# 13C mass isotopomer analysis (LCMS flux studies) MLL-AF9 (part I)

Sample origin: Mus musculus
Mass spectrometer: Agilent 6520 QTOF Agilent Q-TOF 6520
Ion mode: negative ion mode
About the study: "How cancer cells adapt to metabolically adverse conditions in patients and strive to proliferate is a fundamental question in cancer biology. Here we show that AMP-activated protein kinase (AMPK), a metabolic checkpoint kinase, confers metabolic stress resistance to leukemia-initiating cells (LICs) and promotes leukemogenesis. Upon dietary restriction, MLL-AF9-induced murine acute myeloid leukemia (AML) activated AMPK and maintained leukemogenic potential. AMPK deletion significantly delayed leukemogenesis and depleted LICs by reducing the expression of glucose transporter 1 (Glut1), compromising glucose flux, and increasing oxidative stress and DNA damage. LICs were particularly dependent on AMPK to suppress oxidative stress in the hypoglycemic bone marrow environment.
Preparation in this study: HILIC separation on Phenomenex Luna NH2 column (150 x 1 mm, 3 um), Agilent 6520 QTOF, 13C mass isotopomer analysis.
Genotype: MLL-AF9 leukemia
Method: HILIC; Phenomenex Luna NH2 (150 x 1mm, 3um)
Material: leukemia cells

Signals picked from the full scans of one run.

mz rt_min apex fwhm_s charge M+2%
209.153 4.08 1.2e3 27 - -
253.144 4.09 2.4e3 13 - -
543.104 4.09 1.6e3 19 - -
391.286 4.09 1.5e3 21 - -
539.137 4.09 1.5e3 16 - -
359.116 4.11 4.4e3 78 - -
579.077 4.11 2.4e3 81 1 63
865.551 4.11 1.7e3 17 - -
902.547 4.11 1.6e3 53 - -
138.019 4.13 1.7e3 21 - -
211.079 4.14 2.5e3 32 - -
463.348 4.14 2.4e3 31 - -
487.398 4.14 2.3e3 34 - -
480.175 4.16 2.5e3 71 - -
674.515 4.18 1.7e3 40 - -
755.525 4.18 1.7e3 28 - -
311.112 4.18 1.3e3 13 - -
207.068 4.19 4.2e3 343 - -
368.360 4.19 3.6e3 34 - -
901.543 4.19 2.6e3 63 - -
465.330 4.19 1.8e3 7 - -
403.330 4.19 1.6e3 40 - -
663.490 4.19 1.5e3 28 - -
712.485 4.19 1.5e3 11 - -
627.498 4.21 3.3e3 29 1 -
221.081 4.21 1.6e3 30 - -
706.638 4.21 1.5e3 12 - -
369.226 4.21 1.4e3 15 - -
173.118 4.23 2.4e3 16 - -
756.523 4.23 2.3e3 35 - -
793.306 4.24 2.4e3 64 - -
659.198 4.26 4.3e3 56 - -
738.499 4.26 3.5e3 5 - -
545.449 4.26 1.6e3 22 - -
661.199 4.26 1.5e3 34 1 -
789.544 4.26 1.4e3 25 - -
391.290 4.26 1.3e3 36 - -
539.139 4.28 2.0e3 12 - -
467.150 4.29 4.4e3 10 - -
389.301 4.29 3.2e3 122 1 -
